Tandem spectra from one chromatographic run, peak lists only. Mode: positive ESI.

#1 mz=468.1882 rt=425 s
# M/Z  rel_int
466.530  4200
466.291  3846
465.283  7041
465.253  9999
436.253  3905
411.284  5976
407.254  5147
274.227  6156
243.206  4498
228.121  3964
217.118  4023
215.110  5088
201.160  3787
189.089  5976
187.069  5088
175.074  8282
163.079  4141
137.059  6392

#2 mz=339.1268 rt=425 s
# M/Z  rel_int
331.218  6135
301.139  9999
275.098  5565
273.147  6815
265.117  6021
261.156  6586
229.118  5451
225.126  5451
215.119  5793
203.101  6363
178.092  5907
177.088  7043
175.072  9885
157.008  5451
152.020  5451
135.117  6478
129.070  6249
95.091  5451

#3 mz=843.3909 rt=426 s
# M/Z  rel_int
551.239  666
509.288  666
467.296  734
463.236  1372
453.305  747
452.283  1957
451.280  4484
434.272  3205
433.271  9999
432.252  842
396.198  666
387.247  707
361.237  747
271.093  652
201.163  693
139.107  734
111.083  666
95.044  652

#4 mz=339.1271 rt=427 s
# M/Z  rel_int
323.201  4512
305.239  8142
301.135  9289
295.225  7522
278.219  5310
277.215  7697
261.140  6281
255.137  8228
240.110  4779
203.109  5400
189.087  6726
177.091  9999
157.106  4779
137.057  4779
135.119  4779
131.087  5130
128.833  4779
105.071  5044

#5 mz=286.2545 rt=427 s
# M/Z  rel_int
284.328  9999
257.238  3649
246.150  3285
242.908  3430
241.113  3649
241.026  3430
235.129  3139
234.124  4744
225.121  4305
209.007  3210
170.070  3285
163.148  3649
155.008  3504
151.074  3285
141.029  3504
137.071  4964
115.076  3430
109.106  3575

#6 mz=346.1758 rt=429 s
# M/Z  rel_int
327.336  9999
327.203  7501
306.263  8656
302.206  8269
301.210  8656
286.035  7882
273.246  7114
256.139  6733
211.098  9805
207.027  8844
204.849  6733
169.095  9037
151.150  9424
149.012  6733
145.079  7501
131.082  9805

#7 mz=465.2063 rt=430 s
# M/Z  rel_int
463.278  9999
463.247  4538
463.201  628
446.233  1535
445.232  955
405.237  637
365.177  620
349.175  1363
323.159  800
301.211  1232
301.169  645
297.108  620
245.151  620
215.108  710
197.054  710
177.055  645
171.117  702
151.074  1020

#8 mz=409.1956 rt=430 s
# M/Z  rel_int
407.327  1610
393.290  2758
391.180  1724
283.192  1666
255.142  1782
253.152  1753
241.118  2357
214.168  1581
203.101  1753
191.103  2012
189.086  1782
177.089  2213
175.143  1983
161.059  2099
152.086  1552
151.074  9999
149.128  2156
137.058  1897

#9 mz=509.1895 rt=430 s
# M/Z  rel_int
507.312  3230
507.268  8070
493.288  2492
491.269  2450
490.263  878
489.249  1006
468.276  2153
467.273  9999
447.240  1147
430.250  1544
429.239  892
403.183  878
364.196  1006
363.188  2522
362.184  1941
281.113  5058
223.133  1218
221.104  977

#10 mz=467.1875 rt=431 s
# M/Z  rel_int
465.297  9999
451.283  429
410.268  509
409.308  933
407.226  456
365.206  509
317.248  531
309.153  450
283.169  557
245.159  579
242.285  520
229.123  461
215.106  670
205.130  466
191.137  440
187.145  584
151.074  2257
133.098  552

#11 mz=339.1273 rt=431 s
# M/Z  rel_int
337.217  6955
305.246  5809
293.210  7524
275.188  4667
257.154  5809
241.196  4572
239.186  4667
217.162  5809
202.093  5142
191.148  5525
177.129  9999
177.090  8569
176.119  4572
167.086  4477
163.148  4667
137.058  6955
113.097  4857
89.984  4762

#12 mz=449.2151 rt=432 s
# M/Z  rel_int
447.248  9999
446.234  1815
437.185  1445
417.309  1845
400.257  2337
385.264  1630
343.154  1538
275.225  2584
274.226  2584
273.219  1477
255.106  1507
253.114  1538
223.103  1538
211.113  1722
193.015  1507
175.141  1569
151.073  2677
135.079  1969

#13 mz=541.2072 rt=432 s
# M/Z  rel_int
539.269  9999
539.236  4739
538.330  2512
524.294  3032
523.307  4691
522.287  3032
498.328  6445
497.320  8574
479.290  2464
479.209  4359
467.275  2606
462.290  2416
405.220  2370
333.147  2464
314.840  2464
299.156  2370
282.149  2702
147.083  2512

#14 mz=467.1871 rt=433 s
# M/Z  rel_int
465.296  9999
465.252  4238
464.284  2232
455.297  2486
437.780  1638
436.282  2458
409.322  2571
407.253  1977
353.219  1723
273.217  1864
246.109  1695
214.107  1723
195.102  4717
177.085  1921
165.092  2147
151.073  2852
137.056  1723
131.080  1638

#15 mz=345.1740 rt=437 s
# M/Z  rel_int
343.223  9999
329.246  7570
327.224  6998
295.149  6713
281.190  7139
279.062  6713
249.168  9138
239.182  7996
227.140  7570
209.134  8712
198.143  8567
189.120  7710
181.099  8281
175.122  7570
157.098  6568
157.070  7570
135.120  7996
121.104  6713

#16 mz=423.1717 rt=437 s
# M/Z  rel_int
421.297  2590
407.286  3344
405.243  3310
351.222  3562
350.220  3632
281.149  2553
273.217  2553
257.156  2986
231.138  2771
214.096  3452
203.102  2949
189.120  3093
188.077  3418
158.112  3957
151.073  9999
135.117  2878
133.103  2627
107.085  2949

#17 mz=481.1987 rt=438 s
# M/Z  rel_int
479.274  9999
464.287  825
463.274  1117
462.265  2191
461.265  4089
423.214  1288
420.219  1038
406.243  804
405.240  1110
366.209  3535
365.206  9687
364.198  1422
313.212  2666
295.128  1059
233.153  832
197.055  868
189.090  896
151.074  2468

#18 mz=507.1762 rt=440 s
# M/Z  rel_int
505.295  5460
505.265  5376
492.276  2982
491.274  7015
490.265  5629
489.252  3108
452.245  4325
451.244  9999
449.798  2814
448.257  2730
447.248  7015
430.241  6217
429.233  2647
359.160  2941
288.164  3572
287.158  5670
200.089  2856
181.006  2605

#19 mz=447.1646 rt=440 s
# M/Z  rel_int
445.291  2887
445.232  5048
431.235  2089
389.257  1315
385.273  9999
378.247  1854
351.210  1291
349.270  1338
287.197  4227
277.214  1315
257.172  1549
235.202  1854
234.162  1502
205.119  1291
159.113  1267
151.073  6762
125.060  2089
109.104  1479

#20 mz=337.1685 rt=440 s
# M/Z  rel_int
320.225  640
319.216  762
271.250  735
263.159  9999
251.199  666
251.170  843
237.150  980
235.095  694
234.116  653
222.160  1211
201.926  653
180.108  640
166.051  721
161.139  789
153.089  626
137.059  666
136.087  830
123.042  694

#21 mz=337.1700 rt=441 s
# M/Z  rel_int
320.231  466
319.224  1615
275.203  421
264.165  2208
263.161  9999
251.161  649
245.188  321
237.144  548
223.163  332
222.158  2878
221.147  406
193.118  977
179.109  615
165.086  366
133.100  384
123.116  306
123.044  354
121.061  1134

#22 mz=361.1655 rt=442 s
# M/Z  rel_int
359.216  9643
344.224  1805
343.222  2066
342.207  1757
341.210  3490
316.195  2944
315.236  2208
315.190  9999
275.163  1733
274.189  4227
271.168  1520
237.148  1472
236.138  1733
235.129  8766
234.160  2802
233.149  2731
232.140  1876
112.898  1496

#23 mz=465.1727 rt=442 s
# M/Z  rel_int
463.276  9751
463.239  4790
447.248  3572
446.236  2690
445.230  3613
407.289  3404
375.216  2606
349.180  7940
297.101  2186
295.129  2227
289.167  2354
243.135  2186
231.133  2311
203.098  2438
177.085  9999
167.033  2354
142.075  2143
137.059  2311

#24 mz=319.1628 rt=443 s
# M/Z  rel_int
317.205  1487
317.133  1195
276.208  1429
275.198  9999
257.188  1968
249.180  1371
233.155  1429
219.170  1822
199.149  1195
163.108  1297
159.115  1297
157.085  1224
155.079  1195
147.116  1326
133.100  1458
131.087  1545
129.065  1224
123.079  1575

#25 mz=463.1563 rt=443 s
# M/Z  rel_int
460.281  1062
447.240  2761
446.238  1255
445.293  1158
445.225  3610
408.190  1062
382.753  1158
375.237  1719
349.174  9999
329.080  1023
320.161  1062
319.127  1583
311.198  1640
243.133  3493
195.175  1197
191.140  1294
170.984  1081
133.090  1312

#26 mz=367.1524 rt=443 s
# M/Z  rel_int
337.216  6136
329.167  9999
241.125  5570
231.103  5908
230.154  4772
219.085  5116
201.093  4545
189.090  4886
187.067  4772
185.019  5230
177.121  5116
175.072  4545
166.109  4772
158.107  5000
144.091  5681
143.085  4772
137.056  5000
117.065  4772

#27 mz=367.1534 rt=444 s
# M/Z  rel_int
365.257  2640
351.232  1782
351.143  1650
330.175  1782
329.170  9999
319.247  1980
309.218  2475
292.104  1848
277.227  1914
239.120  1782
235.143  1617
188.191  1947
161.058  1717
155.084  3169
144.098  1683
138.062  1848
125.062  2179
117.067  1584

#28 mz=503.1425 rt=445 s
# M/Z  rel_int
501.318  4751
490.268  5195
489.254  4143
475.245  9999
460.343  5195
459.335  4917
429.237  3535
415.222  3259
296.134  4089
279.158  3039
277.098  3205
261.128  3149
247.115  3149
212.078  3039
175.115  5688
172.201  3149
151.075  4585
137.066  3093

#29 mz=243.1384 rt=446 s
# M/Z  rel_int
229.170  3022
228.162  4943
213.137  9999
201.135  3508
200.130  4514
187.118  1678
186.114  9252
185.105  1716
177.052  970
172.097  1977
171.091  2239
159.999  1100
159.066  1100
158.083  1493
156.066  1772
145.113  932
101.907  1231
71.018  1045

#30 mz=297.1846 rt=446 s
# M/Z  rel_int
297.184  920
252.202  2488
251.199  9999
251.137  759
240.035  696
233.189  1008
224.209  970
223.204  1032
215.177  933
192.910  696
181.118  784
167.106  1082
155.107  1008
151.109  1032
149.132  1020
135.116  908
123.114  883
109.102  1368

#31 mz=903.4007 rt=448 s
# M/Z  rel_int
631.372  975
483.298  1005
482.287  1063
481.293  4504
480.285  1078
479.275  738
467.281  915
465.294  1521
464.285  3427
463.278  9999
442.296  842
385.248  886
347.217  768
281.153  783
262.010  842
229.123  724
208.108  768
189.132  945

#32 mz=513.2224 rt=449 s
# M/Z  rel_int
511.339  522
510.282  887
480.289  689
470.284  499
469.278  610
468.282  3801
467.346  530
467.279  9999
275.229  514
273.222  823
271.217  507
194.050  1211
193.049  4458
189.091  610
165.053  1092
161.130  626
149.133  657
111.117  514

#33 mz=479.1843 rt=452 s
# M/Z  rel_int
477.268  5000
461.262  5615
395.255  3215
378.209  2705
376.190  3931
364.198  3011
363.188  9999
349.176  2756
318.209  2909
233.134  2756
227.145  2909
197.056  4542
190.159  2909
175.072  3980
173.125  2807
151.077  2909
110.104  2960
108.055  3011

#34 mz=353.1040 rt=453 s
# M/Z  rel_int
347.013  701
337.214  873
277.055  727
273.095  1283
272.094  3003
271.092  9999
213.160  688
213.104  780
195.122  675
190.017  1178
189.016  5171
178.102  675
171.001  688
170.924  701
159.858  741
152.083  727
142.122  873
137.060  701

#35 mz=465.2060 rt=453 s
# M/Z  rel_int
463.281  7625
448.258  3751
437.272  3438
389.204  9999
349.176  5687
243.131  3564
232.126  3564
227.055  4687
210.108  3313
209.094  3374
203.108  5000
197.128  4812
177.091  4874
175.146  3874
175.078  3374
157.100  3313
151.074  4938
119.082  3625

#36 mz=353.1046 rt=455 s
# M/Z  rel_int
351.229  276
350.187  308
331.297  296
329.669  223
297.160  337
272.098  1282
271.093  9999
190.019  730
189.015  4031
171.005  296
170.116  256

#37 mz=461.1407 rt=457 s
# M/Z  rel_int
371.102  2793
355.071  2278
349.173  2851
319.128  2971
301.056  1604
299.059  4692
297.080  3347
282.048  1703
281.049  5346
243.131  1604
242.127  1584
241.075  1525
225.042  4336
223.061  9999
207.031  2020
167.065  1861
163.073  1683
149.044  1643

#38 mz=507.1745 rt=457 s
# M/Z  rel_int
505.289  3534
491.266  2454
490.267  3031
489.256  4405
476.248  2381
475.244  9999
447.249  6109
430.245  2110
429.235  2798
407.180  5129
377.210  1841
361.209  3054
360.163  1595
359.158  5105
301.175  2222
287.163  2553
219.096  1668
161.017  2013

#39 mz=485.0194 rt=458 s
# M/Z  rel_int
483.304  7639
483.271  7561
482.268  5276
467.317  7164
447.278  8822
426.206  6221
425.311  5591
419.706  5276
391.286  4723
365.211  9999
299.081  5276
289.204  4489
289.116  4804
282.057  6456
213.022  4960
209.024  6065
151.077  8029
149.131  5987

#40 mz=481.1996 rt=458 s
# M/Z  rel_int
462.267  2065
420.222  2629
372.095  2695
371.098  4934
365.208  9979
364.204  3086
355.069  5893
299.062  4196
297.082  9999
283.047  3523
282.051  3457
281.051  4716
226.044  2761
225.041  7216
224.061  1957
223.062  9193
207.029  4543
199.077  2021

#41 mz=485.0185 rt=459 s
# M/Z  rel_int
483.304  2998
483.264  2536
466.243  1414
465.300  2803
448.289  2659
447.286  9999
445.268  1560
426.208  2097
425.209  2292
423.285  1536
297.225  1438
281.170  1414
215.101  1805
189.112  1487
175.071  1829
171.078  1462
151.076  2414
147.117  1390

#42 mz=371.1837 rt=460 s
# M/Z  rel_int
369.421  2692
369.250  9999
368.415  4424
368.331  2372
351.288  3398
351.233  4232
336.850  2372
310.217  3398
299.255  2628
290.010  2564
244.106  3014
203.109  2436
201.092  3078
187.109  2820
182.091  2436
175.078  3590
161.103  2884
129.061  2372

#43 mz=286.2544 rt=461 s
# M/Z  rel_int
284.330  6029
284.293  9999
284.170  5885
268.288  6768
268.204  6768
253.189  6473
244.174  7062
242.117  5885
241.131  5885
236.093  8089
233.118  7351
229.074  7939
226.171  6179
224.120  7351
224.001  8383
211.153  8528
163.138  7206
123.080  7795

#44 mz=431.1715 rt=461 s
# M/Z  rel_int
429.309  1472
429.238  9999
428.763  1109
428.237  1109
413.324  1532
410.280  1553
401.263  1311
311.284  968
283.175  1129
256.145  1028
227.172  1048
191.098  1109
180.179  1290
163.145  968
156.092  1028
151.073  968
137.061  988
135.116  968

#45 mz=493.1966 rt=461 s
# M/Z  rel_int
491.276  9999
477.358  3563
475.341  3563
451.287  5067
449.290  5000
432.264  3424
355.248  3218
354.858  3698
343.219  3289
311.118  3357
252.072  3218
234.162  3837
230.114  3357
221.092  3218
212.027  3630
198.068  4313
193.161  3492
175.075  3698

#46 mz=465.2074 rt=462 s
# M/Z  rel_int
463.281  5816
447.280  2122
447.245  3967
425.297  3137
409.266  2338
407.291  3846
349.184  2647
339.153  3876
322.153  3598
321.143  9999
311.186  2338
299.057  2585
241.124  2214
189.089  2585
177.160  3199
151.074  4490
147.113  2706
109.098  2399

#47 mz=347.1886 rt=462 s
# M/Z  rel_int
345.232  9999
345.146  4191
344.223  4731
334.673  3762
303.232  5910
286.345  3976
285.137  4085
254.892  3870
219.102  4514
208.111  4943
197.094  4085
159.109  3762
155.081  4835
145.057  4085

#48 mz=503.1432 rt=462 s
# M/Z  rel_int
489.260  1221
486.230  1603
445.269  1206
443.219  1069
428.229  1008
427.222  1252
425.207  1221
382.211  962
360.163  1236
359.159  9999
323.115  947
278.085  2854
277.080  4504
275.161  1359
225.125  1206
219.102  1802
201.166  1236
151.075  1175

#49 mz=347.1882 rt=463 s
# M/Z  rel_int
345.668  3605
345.238  4559
345.149  9999
344.222  5516
329.055  3605
299.135  4266
285.884  4339
285.221  3972
261.124  4339
255.223  3679
243.181  3972
227.016  3605
209.105  3826
189.101  4559
163.115  3605
161.131  4633
158.122  4046
139.076  3679

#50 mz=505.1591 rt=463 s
# M/Z  rel_int
503.242  917
491.272  1411
490.267  1220
489.258  678
487.240  1316
486.234  702
451.242  622
448.244  622
447.243  981
361.169  669
360.164  2352
359.215  566
359.161  9999
358.155  1754
343.226  1220
277.083  1212
275.159  1061
219.098  1332

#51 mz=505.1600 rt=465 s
# M/Z  rel_int
503.232  657
492.290  582
491.273  1371
487.241  565
483.753  507
477.263  530
451.245  927
447.289  547
377.162  507
360.160  2074
359.159  9999
358.154  547
355.231  553
344.220  530
343.224  910
278.082  489
277.079  1371
219.099  489

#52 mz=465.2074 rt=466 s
# M/Z  rel_int
463.280  9999
463.132  1968
462.272  2884
425.239  1617
407.292  2723
389.243  2830
324.164  1968
323.162  2830
215.098  2049
214.252  2425
203.112  1698
189.087  2103
187.147  2535
151.078  3101
149.134  2588
137.060  3289
125.098  1537
115.031  1617

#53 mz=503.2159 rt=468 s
# M/Z  rel_int
501.372  4150
447.252  7036
407.288  3777
287.162  5483
257.185  4150
230.882  3851
229.080  6222
191.104  9038
189.088  6444
177.092  8001
172.097  4592
168.072  3927
167.069  9999
151.076  9484
149.136  4150
139.076  4815
121.106  4223
105.067  3777

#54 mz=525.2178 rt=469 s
# M/Z  rel_int
523.333  1106
523.299  1153
508.311  616
507.308  1848
397.227  654
396.223  1050
395.215  673
380.225  2756
379.223  9999
378.215  2605
377.207  399
366.209  644
365.208  2605
364.200  456
355.220  676
313.176  613
245.148  594
245.117  591

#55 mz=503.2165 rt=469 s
# M/Z  rel_int
489.258  5678
466.294  6526
461.259  5000
433.307  4576
409.307  5847
392.180  5596
283.212  4748
271.246  5254
245.161  5172
229.083  9999
220.152  4662
211.150  4576
201.174  4576
200.151  5086
177.095  4662
168.077  4662
167.068  8903
151.075  6357

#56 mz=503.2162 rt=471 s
# M/Z  rel_int
501.345  5705
501.264  4329
501.222  2991
489.255  4289
485.312  2480
465.316  2913
463.241  3110
445.272  3031
441.205  2361
429.231  3031
343.219  2439
305.132  2361
288.169  3503
277.080  4289
219.096  9999
167.067  3384
151.077  3659
119.080  2795

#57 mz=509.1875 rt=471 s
# M/Z  rel_int
507.310  1748
507.271  6352
506.343  663
492.274  1052
491.276  1131
489.254  1988
447.248  937
381.203  788
364.197  2868
363.190  9999
315.277  583
271.161  811
258.136  594
221.111  1566
161.070  606
153.054  663
135.123  674
121.102  788

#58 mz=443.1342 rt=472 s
# M/Z  rel_int
441.298  2959
441.261  4861
427.217  2011
425.206  1954
399.171  1815
346.144  1648
345.143  3965
308.142  1676
292.103  2430
291.097  9999
262.095  1871
203.105  2625
193.120  2233
173.127  2094
165.090  3629
153.076  1731
151.074  5164
131.092  1648

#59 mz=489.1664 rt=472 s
# M/Z  rel_int
487.334  7325
487.249  5928
486.448  7210
449.266  9999
435.248  5698
433.277  5698
429.240  6626
409.263  5464
381.224  6277
353.167  6626
277.177  5229
274.230  5229
249.115  5579
241.122  6975
239.179  5698
228.172  6162
223.977  5813
169.098  6277

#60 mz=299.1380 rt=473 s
# M/Z  rel_int
297.237  5436
297.171  3812
297.108  3750
261.131  3561
258.133  3812
257.248  3812
256.233  7996
255.236  3561
245.077  3750
238.223  6310
237.220  3375
220.214  9999
212.813  3937
151.079  3436
149.132  5125
143.104  3250
139.114  3625
135.121  4187

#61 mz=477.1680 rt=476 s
# M/Z  rel_int
475.281  9999
459.274  5157
421.263  6948
387.157  4948
377.148  5580
347.243  6313
336.792  5369
293.174  5157
292.203  5683
281.151  7578
273.220  5054
192.143  5472
191.110  6107
177.090  8208
165.057  6737
161.134  5787
146.097  5683
141.019  5369

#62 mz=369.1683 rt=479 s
# M/Z  rel_int
367.225  9999
345.198  6172
341.706  6025
341.147  6172
331.202  5146
301.137  8083
293.180  5439
274.194  7203
257.130  5732
252.888  6172
218.129  5586
191.176  7936
189.088  6172
176.153  6764
159.119  6764
145.031  6617
142.080  6471
107.083  8381

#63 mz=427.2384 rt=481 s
# M/Z  rel_int
341.245  2171
287.198  1612
275.239  1999
259.169  1656
244.937  1398
217.122  2215
205.116  1592
201.090  1892
191.106  3784
189.089  2451
177.086  2365
153.056  1612
152.076  2517
151.075  9999
137.058  1914
133.098  1784
121.097  1957
109.097  1849

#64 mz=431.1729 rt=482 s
# M/Z  rel_int
429.322  4105
429.241  9999
428.319  2892
428.253  1966
427.364  1648
312.306  1677
265.137  1822
232.115  1591
226.951  2111
224.115  1562
206.125  1619
199.086  1474
177.088  2023
173.090  1763
152.079  3961
151.074  1763
129.074  1503
109.121  1591

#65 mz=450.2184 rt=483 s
# M/Z  rel_int
448.289  9999
447.250  3823
435.298  4044
396.789  4559
393.274  5660
346.152  3751
322.091  4264
287.100  4118
257.231  5660
257.153  3603
205.157  3528
197.053  3603
177.089  3603
176.072  4484
159.112  3676
153.017  3676
149.131  3528
137.060  6030

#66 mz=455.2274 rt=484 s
# M/Z  rel_int
453.309  1214
452.316  2206
437.301  2766
393.277  1426
341.203  1127
273.220  2312
257.224  1127
219.098  1089
217.192  1310
201.166  1069
187.072  1079
181.085  9999
153.055  2168
147.118  1532
145.102  1050
137.058  1252
133.101  1368
107.085  876

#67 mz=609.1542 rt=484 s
# M/Z  rel_int
577.238  4156
562.338  3571
560.233  4025
559.232  5648
550.260  9999
548.264  3505
539.376  3961
531.235  5453
521.251  4869
517.237  4284
478.220  4805
477.222  4610
476.217  3830
359.239  3505
340.167  3377
273.177  4025
215.104  3377
199.125  4156

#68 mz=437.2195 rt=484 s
# M/Z  rel_int
435.278  4481
434.277  5724
421.228  4344
364.751  4413
281.133  4070
239.113  3862
221.078  4207
214.092  3792
193.087  3862
189.156  4481
187.071  6619
185.055  4070
173.134  9999
173.114  5102
162.056  8620
143.078  3862
137.132  6066
109.098  6204

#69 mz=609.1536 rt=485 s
# M/Z  rel_int
592.258  5548
591.260  3871
577.243  4389
559.231  5938
551.252  6775
550.252  6515
549.234  3741
531.243  4581
518.227  4194
515.251  4838
515.224  4066
506.209  3614
504.250  9999
477.227  4259
476.210  4968
459.257  4646
227.208  3936
221.113  3936

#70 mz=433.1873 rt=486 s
# M/Z  rel_int
431.261  5019
408.257  2330
403.339  2008
398.236  2168
391.281  2048
369.236  1928
333.197  2730
328.164  1928
282.123  2008
257.140  2088
174.063  2852
163.058  3936
162.053  9999
159.116  2209
158.965  2250
151.076  1888
135.114  1968
107.084  3936

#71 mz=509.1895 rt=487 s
# M/Z  rel_int
507.566  359
507.305  1127
491.272  535
479.281  317
453.302  312
450.776  327
381.197  639
380.195  535
378.196  275
365.195  312
364.193  2712
363.190  9999
363.084  275
362.189  530
297.148  410
245.145  462
221.113  556
177.166  291

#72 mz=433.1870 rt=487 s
# M/Z  rel_int
431.254  9999
430.264  898
375.122  677
362.171  746
352.220  677
347.984  649
310.183  787
284.166  663
260.045  649
259.151  732
227.973  690
226.953  663
192.112  677
173.130  870
163.058  663
162.053  4543
137.059  690
119.082  870

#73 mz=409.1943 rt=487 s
# M/Z  rel_int
391.257  5674
388.269  3422
369.123  4863
327.072  5448
309.189  3873
285.216  4009
259.202  4504
257.153  6080
203.106  6575
194.162  3243
189.088  3873
177.089  3377
175.073  9906
174.070  4547
152.076  3693
151.074  9999
137.093  7070
137.058  7250

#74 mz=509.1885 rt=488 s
# M/Z  rel_int
507.304  3986
507.214  545
506.280  733
447.289  697
435.284  447
433.135  438
381.208  813
380.190  911
365.197  742
364.194  3628
363.191  9999
356.081  482
285.133  465
275.004  509
241.130  500
227.199  500
221.111  536
129.984  456

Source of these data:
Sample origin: Cyanobacteria
MS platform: maXis
Preparation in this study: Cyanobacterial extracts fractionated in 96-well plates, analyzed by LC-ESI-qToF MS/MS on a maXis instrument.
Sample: method: LC-ESI-qToF MS/MS, maXis
Data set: Cyanobacteria
